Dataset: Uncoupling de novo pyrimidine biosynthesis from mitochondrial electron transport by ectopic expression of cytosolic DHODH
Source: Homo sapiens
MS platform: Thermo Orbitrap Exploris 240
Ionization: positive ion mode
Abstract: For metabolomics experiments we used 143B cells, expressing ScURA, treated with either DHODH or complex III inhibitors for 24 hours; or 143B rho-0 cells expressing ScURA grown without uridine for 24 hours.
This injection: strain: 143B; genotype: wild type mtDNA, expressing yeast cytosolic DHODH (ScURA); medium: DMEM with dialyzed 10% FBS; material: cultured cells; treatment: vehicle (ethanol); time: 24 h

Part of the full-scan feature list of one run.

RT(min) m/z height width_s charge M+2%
3.46 190.107 5.6e5 30 - -
3.46 271.075 2.6e5 33 1 -
3.46 294.155 2.0e5 20 - -
3.46 400.161 6.3e4 12 - -
3.46 167.083 6.2e4 8 - -
3.47 276.144 6.6e4 24 - -
3.50 192.069 8.8e4 14 - -
3.50 315.159 7.1e4 36 - -
3.53 212.100 8.9e4 4 - -
3.53 184.118 8.5e4 13 - -
3.55 421.138 1.4e5 19 - -
3.55 212.101 9.5e4 14 - -
3.55 397.111 9.2e4 13 - -
3.55 328.190 7.0e4 8 - -
3.56 210.050 7.4e5 21 - -
3.56 260.124 8.2e4 18 - -
3.56 149.081 7.7e4 12 - -
3.56 227.139 6.2e4 26 - -
3.58 132.102 7.3e5 6 - -
3.58 193.095 1.7e5 41 - -
3.58 212.090 1.3e5 6 - -
3.58 209.069 8.4e4 38 - -
3.58 361.075 8.0e4 15 - -
3.60 332.170 1.7e5 11 - -
3.60 371.193 1.3e5 24 - -
3.60 759.573 1.1e5 20 - -
3.60 556.363 9.7e4 17 - -
3.60 808.585 8.9e4 15 1 -
3.60 387.085 8.4e4 13 - -
3.61 190.086 4.1e5 16 - -
3.61 117.102 3.5e5 42 - -
3.61 203.103 3.3e5 18 - -
3.61 166.056 1.3e5 8 - -
3.61 104.107 1.0e5 8 - -
3.61 409.067 7.9e4 17 - -
3.61 309.283 6.4e4 25 - -
3.63 166.080 4.1e5 10 - -
3.63 760.586 3.0e5 20 1 15
3.63 207.113 1.8e5 12 - -
3.63 166.076 1.1e5 8 - -
3.63 166.097 1.1e5 11 - -
3.63 295.028 9.9e4 15 - -
3.63 219.033 8.7e4 15 - -
3.63 341.182 7.7e4 19 - -
3.64 732.554 3.4e5 22 1 -
3.64 377.174 1.7e5 16 1 -
3.64 404.185 1.1e5 12 - -
3.64 506.116 9.9e4 13 - -
3.64 706.538 9.7e4 14 - -
3.64 330.060 9.0e4 17 - -
3.64 459.286 8.5e4 13 - -
3.64 482.089 6.0e4 7 - -
3.66 149.060 8.2e5 15 - -
3.66 404.218 7.4e5 17 1 7
3.66 131.049 4.8e5 14 1 -
3.66 167.084 4.3e5 4 1 -
3.66 103.054 4.3e5 15 - -
3.66 188.068 3.4e5 16 - -
3.66 758.570 2.0e5 21 - -
3.66 107.049 1.8e5 12 - -
3.66 186.076 1.3e5 19 - -
3.66 244.064 1.3e5 15 - -
3.66 353.147 1.1e5 12 - -
3.66 787.604 1.0e5 18 1 -
3.66 212.089 9.3e4 36 - -
3.66 552.164 9.1e4 11 - -
3.66 384.177 8.7e4 19 - -
3.66 331.165 8.4e4 7 - -
3.66 548.297 6.6e4 22 - -
3.66 352.047 6.5e4 15 - -
3.66 144.081 6.2e4 11 - -
3.67 237.087 4.9e5 14 1 -
3.67 259.069 1.8e5 15 - -
3.67 107.967 1.3e5 18 - -
3.67 161.092 1.1e5 24 - -
3.67 784.585 9.1e4 16 1 -
3.67 440.358 7.3e4 72 - -
3.67 262.165 6.1e4 20 - -
3.69 239.106 4.7e5 21 - -
3.69 167.083 3.8e5 11 1 -
3.69 319.055 1.9e5 17 - -
3.69 120.084 1.1e5 9 - -
3.69 211.053 8.3e4 19 - -
3.69 372.223 6.9e4 18 - -
3.70 261.088 1.8e5 20 - -
3.70 786.601 1.6e5 22 - -
3.70 178.006 1.0e5 21 - -
3.70 121.078 6.1e4 13 - -
3.70 354.036 6.1e4 24 - -
3.72 150.063 8.7e4 15 - -
3.72 530.143 8.6e4 17 - -
3.72 478.255 7.5e4 17 - -
3.74 166.092 4.7e5 15 - -
3.74 167.083 3.4e5 7 - -
3.74 166.093 2.6e5 11 - -
3.75 130.050 4.6e5 15 - -
3.75 307.185 8.4e4 50 - -
3.75 258.991 8.3e4 17 - -
3.78 228.098 1.1e5 22 - -
3.83 88.076 9.7e5 5 - -
3.83 187.108 5.9e5 12 - -
3.86 130.050 7.9e5 7 - -
3.86 365.207 6.0e4 159 - -
3.88 240.144 9.7e4 12 - -
3.88 342.202 8.2e4 19 - -
3.89 221.092 6.2e4 18 - -
3.91 187.108 6.5e5 16 1 -
3.92 114.055 1.4e5 22 - -
3.95 174.014 4.5e5 11 - -
3.95 217.118 3.0e5 38 - -
3.97 190.107 9.0e5 40 - -
3.98 304.060 6.7e4 22 - -
4.00 167.090 1.1e6 16 - -
4.02 112.051 9.9e4 19 - -
4.02 84.044 9.6e4 29 - -
4.02 536.126 8.9e4 20 - -
4.03 174.014 4.6e5 4 1 -
4.03 184.060 1.4e5 20 - -
4.05 200.237 2.0e5 39 1 -
4.05 129.102 1.6e5 15 - -
4.05 133.099 1.5e5 7 - -
4.05 310.140 7.0e4 32 - -
4.06 385.102 3.1e5 30 1 -
4.06 476.063 6.0e4 22 - -
4.08 257.053 1.8e5 24 - -
4.08 132.080 7.2e4 10 - -
4.08 263.061 6.9e4 24 - -
4.08 332.122 6.2e4 29 - -
4.11 303.056 3.4e5 25 - -
4.11 452.167 9.7e4 24 - -
4.12 189.087 5.9e5 11 - -
4.12 325.038 2.9e5 27 - -
4.12 184.060 1.7e5 12 - -
4.12 212.089 1.2e5 41 - -
4.12 350.192 1.1e5 12 - -
4.14 174.014 4.8e5 7 - -
4.16 132.081 1.1e5 9 - -
4.16 202.071 9.8e4 25 - -
4.16 122.081 6.1e4 22 - -
4.16 87.093 6.0e4 11 - -
4.19 254.007 6.8e4 12 - -
4.19 201.087 6.5e4 20 - -
4.19 327.166 6.4e4 26 - -
4.20 173.128 1.6e5 19 - -
4.20 191.103 1.2e5 19 - -
4.22 204.123 6.0e5 21 1 -
4.22 133.099 3.6e5 40 - -
4.22 450.249 7.3e4 15 - -
4.22 210.079 6.3e4 47 - -
4.23 189.087 8.4e5 7 - -
4.25 226.924 4.8e5 4 - -
4.25 133.099 3.5e5 6 - -
4.28 195.123 6.6e5 24 - -
4.28 132.105 6.2e5 15 - -
4.28 132.123 7.9e4 19 - -
4.28 419.316 6.5e4 46 - -
4.30 190.107 9.8e5 10 - -
4.30 162.076 6.0e5 17 1 -
4.33 130.159 1.0e6 24 1 -
4.36 150.058 6.9e5 7 - -
4.37 403.112 9.5e4 23 - -
4.37 227.043 8.1e4 24 - -
4.42 211.069 4.5e5 34 - -
4.44 280.139 9.7e4 29 - -
4.45 170.970 7.1e4 21 - -
4.47 172.060 2.0e5 26 - -
4.47 128.070 1.7e5 12 - -
4.47 338.161 1.7e5 15 - -
4.48 192.024 1.7e5 25 - -
4.48 320.182 8.4e4 21 - -
4.50 132.093 1.0e5 6 - -
4.50 217.107 9.4e4 133 - -
4.50 112.051 9.3e4 15 - -
4.50 264.159 6.4e4 6 - -
4.51 192.065 2.2e5 20 - -
4.51 118.142 7.3e4 18 - -
4.51 132.090 6.3e4 20 - -
4.53 209.092 6.9e5 21 1 -
4.53 132.123 9.0e4 7 - -
4.53 87.093 7.1e4 10 - -
4.53 794.548 6.0e4 41 - -
4.56 189.087 1.0e6 9 - -
4.56 87.100 9.6e5 3 1 -
4.56 72.081 3.7e5 22 - -
4.56 319.116 1.7e5 6 - -
4.56 782.569 1.0e5 14 - -
4.56 444.270 8.8e4 18 - -
4.56 80.050 8.5e4 21 - -
4.58 425.301 1.3e5 43 - -
4.58 119.090 1.1e5 17 - -
4.58 522.379 9.5e4 46 - -
4.58 240.171 6.6e4 86 - -
4.59 117.139 7.9e5 15 - -
4.59 195.123 5.9e5 5 - -
4.59 270.075 1.6e5 6 - -
4.59 319.055 1.3e5 54 - -
4.59 220.118 1.2e5 7 - -
4.59 450.211 1.1e5 4 - -
4.59 341.098 1.0e5 13 - -
4.61 69.070 3.5e5 19 - -
